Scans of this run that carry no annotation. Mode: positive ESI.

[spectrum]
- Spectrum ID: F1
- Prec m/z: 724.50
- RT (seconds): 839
MZ                     relative abundance (%)
=============================================
703.203                100
499.114                61
704.202                50
711.440                24
705.201                24
500.116                17
721.365                16
706.220                10
705.356                10
708.428                10

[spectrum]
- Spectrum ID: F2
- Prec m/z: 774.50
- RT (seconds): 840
MZ                     relative abundance (%)
=============================================
765.373                100
758.228                89
772.460                61
763.367                55
761.333                49
762.915                40
760.224                40
757.342                39
760.386                38
766.375                36

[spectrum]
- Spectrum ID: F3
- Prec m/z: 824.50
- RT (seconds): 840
MZ                     relative abundance (%)
=============================================
809.429                100
810.402                85
822.519                69
815.487                63
817.454                56
806.407                56
815.419                53
793.921                52
812.399                49
814.830                49

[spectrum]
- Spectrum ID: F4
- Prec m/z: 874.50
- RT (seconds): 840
MZ                     relative abundance (%)
=============================================
853.439                100
854.435                48
858.434                41
120.079                40
866.045                38
865.407                38
859.447                38
870.861                35
856.542                34
861.787                33

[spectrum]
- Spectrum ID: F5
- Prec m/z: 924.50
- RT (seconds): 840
MZ                     relative abundance (%)
=============================================
909.420                100
912.531                96
909.291                94
910.459                94
913.385                88
120.079                86
908.243                86
918.474                83
915.348                82
921.441                82

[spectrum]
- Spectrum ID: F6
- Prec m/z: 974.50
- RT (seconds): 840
MZ                     relative abundance (%)
=============================================
971.545                100
970.509                73
968.112                70
952.971                69
970.982                67
970.837                65
957.507                64
954.220                63
970.668                62
971.979                59

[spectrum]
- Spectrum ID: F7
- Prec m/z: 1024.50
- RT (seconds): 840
MZ                     relative abundance (%)
=============================================
1007.508               100
1012.607               86
1003.796               86
1014.764               84
986.351                81
1006.510               80
657.235                79
1022.228               78
1008.582               78
1008.315               78

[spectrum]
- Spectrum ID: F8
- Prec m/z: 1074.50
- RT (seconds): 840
MZ                     relative abundance (%)
=============================================
1072.559               100
366.139                80
416.216                79
1063.984               73
1064.414               71
1069.571               59
1072.182               59
657.235                56
1063.335               55
1051.576               55

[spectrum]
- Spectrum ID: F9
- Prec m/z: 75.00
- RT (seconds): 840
MZ                     relative abundance (%)
=============================================
59.048                 100
51.018                 40
53.000                 29
69.045                 26
58.027                 19
72.042                 10
53.040                 7
50.015                 7
70.060                 5
56.962                 5

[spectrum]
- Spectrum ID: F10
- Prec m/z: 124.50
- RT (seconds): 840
MZ                     relative abundance (%)
=============================================
118.086                100
58.065                 67
59.050                 37
73.065                 32
72.081                 29
65.039                 26
77.038                 24
59.073                 21
121.028                20
109.012                13

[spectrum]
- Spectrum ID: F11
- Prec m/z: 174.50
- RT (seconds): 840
MZ                     relative abundance (%)
=============================================
158.154                100
149.022                20
135.042                15
102.092                13
135.103                11
163.038                10
162.115                10
73.066                 9
159.155                8
130.065                7

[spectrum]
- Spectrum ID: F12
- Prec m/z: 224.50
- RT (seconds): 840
MZ                     relative abundance (%)
=============================================
205.160                100
149.023                91
159.065                50
175.149                44
77.039                 44
219.048                44
158.027                38
141.001                36
220.181                36
93.071                 34

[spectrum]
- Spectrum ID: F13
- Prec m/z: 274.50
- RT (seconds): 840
MZ                     relative abundance (%)
=============================================
149.022                100
256.262                23
150.025                12
201.043                9
88.074                 7
57.069                 7
205.086                6
70.064                 6
106.085                5
181.084                5

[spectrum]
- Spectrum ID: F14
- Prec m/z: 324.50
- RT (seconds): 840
MZ                     relative abundance (%)
=============================================
85.028                 100
185.079                76
283.187                52
129.017                50
310.173                36
277.211                32
305.158                31
259.153                28
318.279                26
203.089                26

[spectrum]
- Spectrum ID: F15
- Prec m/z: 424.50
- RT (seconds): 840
MZ                     relative abundance (%)
=============================================
416.299                100
407.197                72
385.146                69
419.226                66
149.023                65
221.084                63
295.108                63
387.174                59
405.239                57
185.116                56

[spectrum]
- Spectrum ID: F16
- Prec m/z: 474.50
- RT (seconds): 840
MZ                     relative abundance (%)
=============================================
445.122                100
341.018                79
207.102                74
342.020                46
429.090                42
455.239                36
430.093                35
207.032                31
446.122                29
467.212                24

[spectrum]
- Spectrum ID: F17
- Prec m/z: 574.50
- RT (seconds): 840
MZ                     relative abundance (%)
=============================================
555.294                100
553.268                82
571.287                66
564.362                53
565.025                53
557.263                52
569.275                51
559.277                50
561.151                50
569.310                46

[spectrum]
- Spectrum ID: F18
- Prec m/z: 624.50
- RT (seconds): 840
MZ                     relative abundance (%)
=============================================
610.179                100
299.136                76
611.180                61
355.065                56
612.178                41
427.148                30
601.260                26
429.167                23
301.121                21
300.142                21

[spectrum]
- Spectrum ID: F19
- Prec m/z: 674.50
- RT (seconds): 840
MZ                     relative abundance (%)
=============================================
671.214                100
672.217                35
665.243                29
529.204                20
467.120                17
629.233                16
651.353                16
511.187                14
660.428                13
656.389                13

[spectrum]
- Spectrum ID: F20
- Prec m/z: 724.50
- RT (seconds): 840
MZ                     relative abundance (%)
=============================================
703.199                100
499.107                71
704.197                46
721.350                36
705.206                34
711.435                31
500.105                18
707.328                17
709.362                16
715.317                13

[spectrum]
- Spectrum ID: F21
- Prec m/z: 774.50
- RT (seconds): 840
MZ                     relative abundance (%)
=============================================
765.370                100
759.220                77
763.395                72
762.422                69
758.208                69
760.228                62
772.444                55
766.384                55
762.203                55
767.418                49

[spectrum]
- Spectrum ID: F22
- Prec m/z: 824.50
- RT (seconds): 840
MZ                     relative abundance (%)
=============================================
809.407                100
817.446                82
810.427                66
811.390                58
819.317                56
120.078                39
803.308                37
786.426                35
815.354                33
807.387                32

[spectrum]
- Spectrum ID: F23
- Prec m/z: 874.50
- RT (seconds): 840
MZ                     relative abundance (%)
=============================================
853.460                100
854.424                95
864.463                65
865.451                58
855.456                58
120.079                53
869.479                51
853.044                51
868.505                50
859.492                41

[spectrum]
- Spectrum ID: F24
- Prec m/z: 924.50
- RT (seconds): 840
MZ                     relative abundance (%)
=============================================
910.716                100
909.337                87
920.569                74
915.472                71
911.464                66
918.697                60
907.258                59
924.504                59
874.495                58
916.338                58

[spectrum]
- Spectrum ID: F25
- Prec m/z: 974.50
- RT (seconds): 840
MZ                     relative abundance (%)
=============================================
416.214                100
971.524                86
972.087                84
971.761                80
964.477                67
961.611                63
120.082                61
966.321                60
957.508                57
959.280                54

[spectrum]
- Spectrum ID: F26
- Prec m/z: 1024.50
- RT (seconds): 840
MZ                     relative abundance (%)
=============================================
1007.398               100
1020.618               97
1002.479               91
1017.753               90
416.214                86
1016.466               84
1006.238               84
1006.730               82
1009.493               80
1003.798               78

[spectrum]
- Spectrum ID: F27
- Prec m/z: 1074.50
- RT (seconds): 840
MZ                     relative abundance (%)
=============================================
1071.122               100
1059.575               94
416.210                93
1056.235               92
657.227                91
1072.060               90
1068.481               90
1061.001               89
1070.130               87
1054.140               86

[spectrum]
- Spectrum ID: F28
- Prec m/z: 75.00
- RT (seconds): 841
MZ                     relative abundance (%)
=============================================
59.048                 100
69.043                 18
60.046                 14
53.001                 12
53.038                 12
61.030                 11
67.054                 8
51.022                 5

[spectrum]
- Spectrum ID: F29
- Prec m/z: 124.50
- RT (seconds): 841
MZ                     relative abundance (%)
=============================================
118.087                100
58.066                 58
59.050                 41
65.039                 35
73.065                 30
121.028                23
69.072                 20
119.089                17
72.081                 17
91.052                 17

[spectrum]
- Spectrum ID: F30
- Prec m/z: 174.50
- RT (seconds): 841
MZ                     relative abundance (%)
=============================================
158.154                100
149.023                22
102.092                12
73.066                 10
135.107                10
159.157                9
163.043                9
135.045                9
161.096                9
149.116                8

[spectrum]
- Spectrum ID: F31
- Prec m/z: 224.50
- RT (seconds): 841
MZ                     relative abundance (%)
=============================================
149.024                100
205.159                98
77.039                 71
141.002                60
55.054                 44
159.065                43
95.086                 43
67.055                 39
91.056                 33
93.070                 33

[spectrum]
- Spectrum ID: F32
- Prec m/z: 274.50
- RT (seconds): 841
MZ                     relative abundance (%)
=============================================
149.023                100
256.265                30
150.028                13
88.075                 12
205.086                8
70.064                 8
254.214                7
106.084                7
57.069                 7
201.045                6

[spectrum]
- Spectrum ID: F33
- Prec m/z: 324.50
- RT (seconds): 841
MZ                     relative abundance (%)
=============================================
85.029                 100
185.082                90
129.019                62
311.125                52
277.218                38
259.154                37
283.189                35
112.896                30
309.211                27
305.164                26

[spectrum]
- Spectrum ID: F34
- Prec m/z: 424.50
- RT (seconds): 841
MZ                     relative abundance (%)
=============================================
185.119                100
409.192                70
410.194                46
409.274                45
416.325                33
405.187                33
186.121                28
413.294                28
412.275                25
405.290                25

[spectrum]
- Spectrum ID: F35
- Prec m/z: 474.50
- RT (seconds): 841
MZ                     relative abundance (%)
=============================================
341.019                100
445.118                85
429.088                60
447.112                41
221.084                39
446.120                34
342.019                34
455.208                34
207.037                33
369.125                30

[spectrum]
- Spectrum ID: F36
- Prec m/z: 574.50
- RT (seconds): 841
MZ                     relative abundance (%)
=============================================
555.289                100
551.230                100
559.304                82
571.305                82
567.303                80
565.289                75
556.388                64
553.264                62
557.195                61
569.282                58

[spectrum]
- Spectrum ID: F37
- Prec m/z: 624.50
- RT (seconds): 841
MZ                     relative abundance (%)
=============================================
610.185                100
299.143                95
611.186                69
355.070                61
612.188                49
613.188                25
601.265                25
221.085                24
356.072                21
619.305                20

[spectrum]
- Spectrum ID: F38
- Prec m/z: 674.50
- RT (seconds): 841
MZ                     relative abundance (%)
=============================================
671.221                100
672.219                50
467.124                20
529.215                18
665.238                15
651.350                15
629.235                14
655.244                13
647.236                12
657.254                12

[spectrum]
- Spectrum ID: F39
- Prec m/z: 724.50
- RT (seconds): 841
MZ                     relative abundance (%)
=============================================
703.201                100
499.111                55
704.202                34
713.377                22
711.427                22
721.347                22
705.197                21
500.110                19
715.323                15
722.364                14

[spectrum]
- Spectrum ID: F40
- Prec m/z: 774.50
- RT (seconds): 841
MZ                     relative abundance (%)
=============================================
763.367                100
765.367                99
759.236                82
772.446                63
758.215                62
761.388                52
120.080                48
758.435                45
766.420                44
765.479                44

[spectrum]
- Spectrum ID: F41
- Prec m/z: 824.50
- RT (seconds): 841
MZ                     relative abundance (%)
=============================================
809.388                100
801.367                48
120.079                46
803.342                44
813.044                42
129.100                36
810.400                36
810.301                36
805.256                35
824.510                34

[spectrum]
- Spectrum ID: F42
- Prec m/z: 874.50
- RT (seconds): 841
MZ                     relative abundance (%)
=============================================
853.429                100
854.425                76
120.079                62
846.451                62
865.473                59
856.287                44
869.287                42
868.505                40
129.101                40
845.946                40

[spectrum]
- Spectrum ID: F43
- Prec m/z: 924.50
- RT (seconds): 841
MZ                     relative abundance (%)
=============================================
919.556                100
917.549                96
909.967                95
907.183                79
912.084                79
908.095                78
120.083                74
909.894                74
905.443                73
908.612                71

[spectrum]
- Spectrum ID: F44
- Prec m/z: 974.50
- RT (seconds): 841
MZ                     relative abundance (%)
=============================================
971.963                100
416.215                83
970.725                80
952.456                79
971.845                76
970.532                70
953.498                65
120.080                64
288.156                63
951.535                58

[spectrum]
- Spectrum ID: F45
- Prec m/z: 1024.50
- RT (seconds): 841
MZ                     relative abundance (%)
=============================================
1009.528               100
1005.347               68
1005.730               66
416.220                66
1004.770               65
1012.040               62
1008.548               61
1014.431               60
1016.131               58
1008.329               56

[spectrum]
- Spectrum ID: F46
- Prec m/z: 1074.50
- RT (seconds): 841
MZ                     relative abundance (%)
=============================================
1069.570               100
1074.515               100
1052.294               93
1064.159               80
1069.055               78
416.207                78
1060.691               78
1054.591               76
1072.046               68
1063.236               66

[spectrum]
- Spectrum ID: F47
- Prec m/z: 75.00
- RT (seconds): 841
MZ                     relative abundance (%)
=============================================
59.050                 100
69.044                 26
61.034                 20
53.003                 15
60.083                 11
70.065                 8
72.080                 7
54.042                 6
73.063                 6
53.035                 5

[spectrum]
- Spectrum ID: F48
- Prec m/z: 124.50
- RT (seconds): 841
MZ                     relative abundance (%)
=============================================
118.086                100
58.064                 70
59.048                 44
73.065                 42
65.036                 28
121.028                25
72.081                 23
59.072                 21
114.090                21
119.087                20

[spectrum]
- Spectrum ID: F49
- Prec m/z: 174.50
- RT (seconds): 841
MZ                     relative abundance (%)
=============================================
158.155                100
149.025                25
135.102                16
135.047                14
163.042                14
170.101                13
133.066                11
57.071                 11
159.157                11
102.093                11

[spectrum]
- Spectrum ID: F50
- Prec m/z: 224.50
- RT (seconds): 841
MZ                     relative abundance (%)
=============================================
149.022                100
205.158                84
141.000                45
219.047                45
214.089                39
193.159                38
175.147                37
95.083                 37
158.025                35
77.038                 31

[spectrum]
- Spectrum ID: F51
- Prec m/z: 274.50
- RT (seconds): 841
MZ                     relative abundance (%)
=============================================
149.024                100
256.263                73
88.076                 18
106.087                15
150.028                15
257.267                14
70.065                 12
57.070                 12
230.247                10
102.092                8

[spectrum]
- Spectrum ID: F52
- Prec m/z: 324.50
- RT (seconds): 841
MZ                     relative abundance (%)
=============================================
185.080                100
129.016                93
85.028                 89
283.191                62
318.277                52
310.179                46
305.160                40
259.152                39
277.212                36
203.093                32

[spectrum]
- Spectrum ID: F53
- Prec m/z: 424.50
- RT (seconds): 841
MZ                     relative abundance (%)
=============================================
411.210                100
409.184                73
405.186                69
416.217                67
407.212                61
185.126                60
417.193                53
409.275                51
407.275                48
295.109                48

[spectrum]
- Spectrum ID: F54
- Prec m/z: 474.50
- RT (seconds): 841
MZ                     relative abundance (%)
=============================================
341.017                100
445.121                79
429.086                57
446.119                36
342.023                29
430.085                28
221.085                27
147.067                25
447.113                25
369.118                23

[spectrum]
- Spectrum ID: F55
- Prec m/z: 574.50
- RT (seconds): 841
MZ                     relative abundance (%)
=============================================
565.304                100
571.305                78
274.274                64
555.295                53
569.288                50
552.337                49
562.312                47
557.190                41
570.307                39
565.013                39

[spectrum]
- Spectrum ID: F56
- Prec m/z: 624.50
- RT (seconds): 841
MZ                     relative abundance (%)
=============================================
610.184                100
299.140                66
611.185                53
355.068                53
612.178                40
613.198                27
429.162                21
427.154                19
356.072                19
609.323                19

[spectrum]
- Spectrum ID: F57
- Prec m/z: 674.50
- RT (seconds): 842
MZ                     relative abundance (%)
=============================================
671.210                100
672.218                49
529.208                30
665.244                23
657.249                20
467.123                18
655.231                17
656.388                17
647.237                16
629.226                16

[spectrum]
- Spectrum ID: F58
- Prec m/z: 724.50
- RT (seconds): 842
MZ                     relative abundance (%)
=============================================
703.200                100
499.113                62
704.194                39
500.109                37
711.429                18
715.316                16
705.208                16
501.121                15
712.425                13
709.439                11

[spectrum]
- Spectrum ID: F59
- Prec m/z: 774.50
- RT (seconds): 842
MZ                     relative abundance (%)
=============================================
759.221                100
765.363                98
758.236                83
763.357                80
751.350                75
767.401                68
755.425                57
759.348                53
760.222                53
764.495                53

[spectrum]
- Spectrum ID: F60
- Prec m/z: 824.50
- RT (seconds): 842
MZ                     relative abundance (%)
=============================================
809.396                100
815.424                43
120.078                41
159.091                39
811.655                38
803.284                36
810.415                36
811.409                34
805.471                34
820.348                33

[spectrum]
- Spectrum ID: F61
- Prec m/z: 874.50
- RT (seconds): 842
MZ                     relative abundance (%)
=============================================
853.429                100
855.404                52
856.749                46
120.081                46
863.990                42
855.228                40
864.442                38
856.551                38
854.454                37
869.152                33

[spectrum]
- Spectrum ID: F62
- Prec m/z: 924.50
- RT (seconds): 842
MZ                     relative abundance (%)
=============================================
920.531                100
912.767                67
910.851                53
911.570                53
905.550                49
917.808                49
922.432                48
908.484                48
921.727                46
657.250                46

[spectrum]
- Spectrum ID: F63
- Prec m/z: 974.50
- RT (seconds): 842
MZ                     relative abundance (%)
=============================================
970.833                100
972.040                77
964.601                74
965.503                74
416.210                69
971.968                60
120.080                58
702.354                56
963.102                53
969.210                53

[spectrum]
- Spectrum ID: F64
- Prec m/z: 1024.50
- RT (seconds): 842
MZ                     relative abundance (%)
=============================================
1005.230               100
1007.654               87
1000.938               72
1006.609               66
1017.202               58
366.141                57
1006.726               57
1014.556               53
1022.332               53
416.214                51

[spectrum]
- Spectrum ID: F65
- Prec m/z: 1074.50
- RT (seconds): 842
MZ                     relative abundance (%)
=============================================
1072.621               100
1071.929               79
1062.297               73
416.216                71
1057.554               71
288.159                69
1065.231               63
1053.458               61
1043.496               60
1053.084               59

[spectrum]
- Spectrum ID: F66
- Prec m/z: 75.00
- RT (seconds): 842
MZ                     relative abundance (%)
=============================================
59.050                 100
69.044                 25
60.080                 14
53.003                 13
58.068                 12
60.048                 10
61.042                 9
56.051                 8
70.063                 7
73.069                 7

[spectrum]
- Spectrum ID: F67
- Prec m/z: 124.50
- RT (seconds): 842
MZ                     relative abundance (%)
=============================================
118.085                100
59.048                 37
73.063                 30
58.064                 29
121.028                24
72.079                 16
77.039                 14
65.039                 14
59.071                 14
114.088                13

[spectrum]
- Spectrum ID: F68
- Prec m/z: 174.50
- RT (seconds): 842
MZ                     relative abundance (%)
=============================================
158.156                100
149.024                25
158.097                22
102.090                18
135.047                16
163.041                16
170.100                13
163.119                12
73.065                 11
91.053                 10

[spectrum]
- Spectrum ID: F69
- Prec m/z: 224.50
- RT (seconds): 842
MZ                     relative abundance (%)
=============================================
205.157                100
149.022                92
140.998                49
77.037                 47
159.065                46
95.085                 36
214.089                35
67.054                 34
143.116                34
207.163                31

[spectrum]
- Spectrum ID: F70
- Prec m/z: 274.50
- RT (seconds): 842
MZ                     relative abundance (%)
=============================================
149.023                100
256.263                70
88.076                 23
106.086                16
70.065                 15
57.070                 15
257.266                14
150.026                13
230.249                10
201.045                9

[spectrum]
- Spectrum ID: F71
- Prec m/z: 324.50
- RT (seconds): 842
MZ                     relative abundance (%)
=============================================
185.082                100
85.027                 99
129.017                94
283.195                63
277.217                53
259.158                41
310.177                40
112.895                30
133.092                28
275.204                27

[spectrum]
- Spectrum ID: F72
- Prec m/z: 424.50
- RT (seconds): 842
MZ                     relative abundance (%)
=============================================
411.220                100
409.189                60
149.021                41
415.202                39
421.197                38
297.093                36
185.117                36
407.173                36
283.118                36
341.021                35

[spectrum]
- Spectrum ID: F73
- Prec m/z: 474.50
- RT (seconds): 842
MZ                     relative abundance (%)
=============================================
445.116                100
341.017                89
429.089                54
446.121                50
431.087                39
447.114                32
221.083                30
455.208                30
147.063                28
467.216                28

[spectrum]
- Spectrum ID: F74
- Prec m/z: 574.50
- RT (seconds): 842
MZ                     relative abundance (%)
=============================================
274.276                100
557.280                87
483.113                84
565.295                82
559.339                80
569.283                71
555.279                60
556.317                58
565.019                57
563.299                54

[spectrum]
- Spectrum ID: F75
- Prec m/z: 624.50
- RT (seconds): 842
MZ                     relative abundance (%)
=============================================
610.183                100
611.178                60
299.139                51
355.066                50
612.184                47
601.259                38
609.325                25
613.324                23
615.275                22
356.068                21

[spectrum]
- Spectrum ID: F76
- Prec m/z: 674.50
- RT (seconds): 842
MZ                     relative abundance (%)
=============================================
671.207                100
672.210                42
665.237                27
529.201                25
467.119                15
315.121                14
587.221                14
657.232                12
653.346                12
655.237                12

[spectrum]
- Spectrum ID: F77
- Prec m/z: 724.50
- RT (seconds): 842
MZ                     relative abundance (%)
=============================================
703.194                100
499.104                75
704.204                56
711.428                29
705.193                19
721.352                18
708.425                17
500.112                16
703.335                16
706.416                14

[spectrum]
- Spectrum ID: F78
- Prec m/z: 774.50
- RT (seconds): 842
MZ                     relative abundance (%)
=============================================
765.367                100
763.388                60
759.221                49
771.459                48
758.231                44
760.218                44
772.426                42
769.192                40
764.373                36
753.361                35

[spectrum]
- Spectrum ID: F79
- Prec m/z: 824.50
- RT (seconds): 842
MZ                     relative abundance (%)
=============================================
810.404                100
804.456                78
809.387                75
816.469                74
803.291                67
805.445                65
817.348                62
804.323                62
819.500                59
807.886                59

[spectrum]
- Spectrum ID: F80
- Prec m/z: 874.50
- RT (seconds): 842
MZ                     relative abundance (%)
=============================================
853.427                100
857.764                96
852.459                88
856.460                82
857.419                81
866.424                65
874.510                64
828.457                63
865.544                62
863.993                60

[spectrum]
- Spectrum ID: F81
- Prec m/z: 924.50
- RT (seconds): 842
MZ                     relative abundance (%)
=============================================
909.466                100
901.467                97
924.497                81
120.080                73
907.982                70
922.540                69
917.310                65
787.386                65
914.831                63
416.214                61

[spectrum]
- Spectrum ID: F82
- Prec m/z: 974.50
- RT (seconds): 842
MZ                     relative abundance (%)
=============================================
972.515                100
971.897                97
416.212                84
971.582                75
972.065                65
970.505                59
966.803                53
960.404                53
972.285                52
969.121                51

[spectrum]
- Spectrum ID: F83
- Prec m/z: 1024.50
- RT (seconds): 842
MZ                     relative abundance (%)
=============================================
1005.246               100
1006.585               86
1008.207               77
1002.006               71
657.226                71
1007.869               60
1011.579               57
1007.103               56
1005.053               53
702.345                52

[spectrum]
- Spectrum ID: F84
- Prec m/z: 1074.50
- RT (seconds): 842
MZ                     relative abundance (%)
=============================================
416.212                100
1069.469               91
1064.671               84
1060.504               84
1072.690               80
1072.567               74
1056.018               71
1054.437               71
1058.995               66
366.139                65

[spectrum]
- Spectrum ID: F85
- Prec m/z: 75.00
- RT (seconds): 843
MZ                     relative abundance (%)
=============================================
59.049                 100
61.035                 16
69.043                 15
53.002                 14
60.079                 9
70.054                 7
53.039                 6
65.039                 5
58.065                 5
55.052                 5

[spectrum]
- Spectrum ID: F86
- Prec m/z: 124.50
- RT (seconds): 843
MZ                     relative abundance (%)
=============================================
118.088                100
58.066                 53
59.050                 39
73.065                 29
114.093                18
121.027                18
72.080                 18
119.092                17
65.038                 17
93.058                 15

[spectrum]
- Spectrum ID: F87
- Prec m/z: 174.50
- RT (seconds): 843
MZ                     relative abundance (%)
=============================================
158.154                100
149.021                25
135.040                20
107.048                15
158.098                13
102.090                12
73.064                 11
135.101                10
57.069                 10
163.037                9

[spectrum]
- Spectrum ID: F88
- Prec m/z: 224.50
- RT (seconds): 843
MZ                     relative abundance (%)
=============================================
149.024                100
205.159                86
141.000                67
220.179                55
159.067                52
158.027                44
175.145                43
219.048                43
214.087                42
165.053                33

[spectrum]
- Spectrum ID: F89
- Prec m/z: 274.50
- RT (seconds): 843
MZ                     relative abundance (%)
=============================================
149.022                100
256.263                61
88.074                 24
70.064                 18
257.267                16
106.084                16
57.069                 13
150.025                11
102.090                8
230.247                8

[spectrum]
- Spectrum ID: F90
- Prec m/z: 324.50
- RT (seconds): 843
MZ                     relative abundance (%)
=============================================
85.028                 100
185.081                84
283.189                62
310.177                55
277.218                54
129.019                53
311.122                48
259.155                45
318.279                38
305.159                38

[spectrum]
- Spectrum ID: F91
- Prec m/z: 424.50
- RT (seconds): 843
MZ                     relative abundance (%)
=============================================
185.115                100
414.297                100
409.195                31
283.116                30
409.266                29
415.296                28
414.234                26
149.021                26
411.227                25
409.163                23

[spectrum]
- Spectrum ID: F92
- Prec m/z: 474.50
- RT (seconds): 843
MZ                     relative abundance (%)
=============================================
341.016                100
445.118                84
429.085                70
455.214                43
459.259                38
446.119                38
147.064                28
447.111                26
221.082                26
462.145                26

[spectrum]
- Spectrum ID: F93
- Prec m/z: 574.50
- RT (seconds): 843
MZ                     relative abundance (%)
=============================================
483.119                100
565.299                99
274.276                85
552.341                77
559.296                73
555.299                71
553.245                64
566.290                63
562.301                62
556.300                60

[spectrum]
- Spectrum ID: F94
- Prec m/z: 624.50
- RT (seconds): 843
MZ                     relative abundance (%)
=============================================
610.183                100
611.179                59
299.136                49
355.070                48
612.178                41
601.273                27
613.187                24
356.068                22
429.161                18
221.085                15

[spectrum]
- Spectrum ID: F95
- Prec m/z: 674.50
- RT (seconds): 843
MZ                     relative abundance (%)
=============================================
671.207                100
672.205                37
651.347                22
665.238                21
529.204                19
666.256                19
654.341                15
429.080                15
657.223                13
656.373                13

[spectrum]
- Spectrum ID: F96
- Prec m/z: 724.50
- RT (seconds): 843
MZ                     relative abundance (%)
=============================================
703.198                100
499.110                79
704.202                46
711.423                25
717.345                23
705.200                21
500.117                19
715.325                17
712.438                17
702.406                17

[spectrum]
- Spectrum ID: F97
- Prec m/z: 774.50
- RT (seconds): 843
MZ                     relative abundance (%)
=============================================
765.393                100
772.463                59
766.371                54
760.231                52
759.225                46
763.363                41
758.242                37
770.388                32
766.445                26
764.478                26

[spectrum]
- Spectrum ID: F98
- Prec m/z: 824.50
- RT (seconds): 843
MZ                     relative abundance (%)
=============================================
809.406                100
803.283                69
805.452                54
816.429                48
812.944                41
820.553                37
810.651                35
762.899                34
120.081                33
808.956                32

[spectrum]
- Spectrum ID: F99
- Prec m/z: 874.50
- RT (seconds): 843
MZ                     relative abundance (%)
=============================================
853.418                100
120.080                69
854.435                64
874.496                63
857.431                54
871.471                52
861.469                50
869.959                49
856.338                48
868.459                47

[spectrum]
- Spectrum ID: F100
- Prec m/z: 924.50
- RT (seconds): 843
MZ                     relative abundance (%)
=============================================
913.493                100
920.516                99
904.094                91
916.583                87
908.880                86
921.529                77
914.577                76
904.738                76
904.389                75
922.508                73

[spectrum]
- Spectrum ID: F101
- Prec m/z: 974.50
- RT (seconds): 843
MZ                     relative abundance (%)
=============================================
972.859                100
954.530                94
416.218                85
970.470                84
964.498                84
970.906                82
968.594                73
956.215                69
971.979                68
971.839                68

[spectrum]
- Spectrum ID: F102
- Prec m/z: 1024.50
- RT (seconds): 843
MZ                     relative abundance (%)
=============================================
1006.519               100
416.212                59
1006.979               56
1008.611               49
1008.135               48
1003.850               47
1005.315               46
1004.846               45
1005.608               44
1009.816               43

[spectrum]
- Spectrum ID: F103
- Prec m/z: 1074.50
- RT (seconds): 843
MZ                     relative abundance (%)
=============================================
416.210                100
1058.584               93
1066.663               92
1060.470               91
1052.266               89
1051.060               88
288.158                88
1053.432               88
1061.626               84
1066.568               78

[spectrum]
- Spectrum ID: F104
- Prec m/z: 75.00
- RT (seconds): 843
MZ                     relative abundance (%)
=============================================
59.048                 100
69.044                 41
61.037                 32
70.065                 11
53.002                 11
53.038                 10
60.052                 9
72.084                 9
55.051                 9
54.043                 8

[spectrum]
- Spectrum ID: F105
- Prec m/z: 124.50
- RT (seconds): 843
MZ                     relative abundance (%)
=============================================
118.085                100
58.064                 55
59.047                 42
65.037                 29
73.064                 28
119.088                25
122.095                19
117.072                19
121.027                18
81.067                 18

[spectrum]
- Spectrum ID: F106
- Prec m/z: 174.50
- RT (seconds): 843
MZ                     relative abundance (%)
=============================================
158.153                100
149.021                42
135.043                33
102.090                24
133.066                16
156.078                16
81.068                 15
84.958                 14
159.154                13
91.053                 13

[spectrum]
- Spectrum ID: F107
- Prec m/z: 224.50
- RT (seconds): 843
MZ                     relative abundance (%)
=============================================
149.023                100
205.160                78
141.000                44
220.183                41
77.037                 39
158.026                38
175.146                29
214.089                28
193.160                27
159.063                25

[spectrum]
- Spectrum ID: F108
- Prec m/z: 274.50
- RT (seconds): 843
MZ                     relative abundance (%)
=============================================
149.024                100
256.265                75
88.076                 24
257.267                21
106.087                19
70.065                 17
57.070                 15
150.027                14
102.092                11
230.249                9

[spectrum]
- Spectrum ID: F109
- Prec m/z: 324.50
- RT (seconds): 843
MZ                     relative abundance (%)
=============================================
185.082                100
85.029                 99
129.019                74
283.193                48
277.215                39
259.158                39
305.161                32
314.346                31
310.179                28
318.284                27

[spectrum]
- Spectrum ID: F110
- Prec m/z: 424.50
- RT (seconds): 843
MZ                     relative abundance (%)
=============================================
414.299                100
355.265                26
415.306                25
411.202                22
416.315                16
339.271                14
417.206                12
409.155                11
295.103                11
373.271                10

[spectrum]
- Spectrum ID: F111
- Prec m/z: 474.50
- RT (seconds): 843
MZ                     relative abundance (%)
=============================================
445.116                100
414.304                97
341.018                81
472.310                64
429.086                60
342.021                50
432.309                44
415.307                44
455.226                35
450.323                34

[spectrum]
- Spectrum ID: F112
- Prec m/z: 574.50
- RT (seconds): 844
MZ                     relative abundance (%)
=============================================
483.118                100
567.291                96
553.342                89
555.289                84
561.294                75
569.312                68
565.301                62
274.276                61
557.293                60
568.313                52

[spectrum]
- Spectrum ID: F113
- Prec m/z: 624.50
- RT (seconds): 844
MZ                     relative abundance (%)
=============================================
610.188                100
355.068                71
611.189                69
612.186                55
299.139                50
601.270                33
356.073                32
609.329                29
613.183                28
613.294                24

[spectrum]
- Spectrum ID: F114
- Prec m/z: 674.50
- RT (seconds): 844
MZ                     relative abundance (%)
=============================================
671.209                100
672.215                42
651.349                27
665.250                26
529.202                23
315.095                21
653.343                20
467.117                20
652.354                20
672.429                20

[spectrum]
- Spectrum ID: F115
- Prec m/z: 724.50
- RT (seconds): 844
MZ                     relative abundance (%)
=============================================
703.204                100
499.113                53
704.209                43
711.432                20
705.205                18
722.361                13
717.322                12
701.375                12
721.369                12
501.109                12

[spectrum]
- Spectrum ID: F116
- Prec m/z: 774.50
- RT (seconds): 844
MZ                     relative abundance (%)
=============================================
765.391                100
771.464                87
758.227                76
760.259                74
763.405                73
759.233                71
754.449                63
505.132                62
764.365                60
761.364                55

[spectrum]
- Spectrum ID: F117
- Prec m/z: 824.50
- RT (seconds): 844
MZ                     relative abundance (%)
=============================================
809.408                100
810.391                55
805.396                52
816.443                43
818.483                41
120.080                40
807.398                38
819.846                37
807.979                36
805.502                35

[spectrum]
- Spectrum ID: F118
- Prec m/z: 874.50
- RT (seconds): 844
MZ                     relative abundance (%)
=============================================
853.427                100
416.209                57
120.079                54
870.473                53
867.463                49
855.742                45
865.063                43
855.163                42
854.400                39
861.840                38

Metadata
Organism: Homo sapiens
Instrument: TripleTOF 5600+
Sample: method: SWATH positive mode; material: serum; clinical group: NASH with hepatocellular carcinoma
Dataset: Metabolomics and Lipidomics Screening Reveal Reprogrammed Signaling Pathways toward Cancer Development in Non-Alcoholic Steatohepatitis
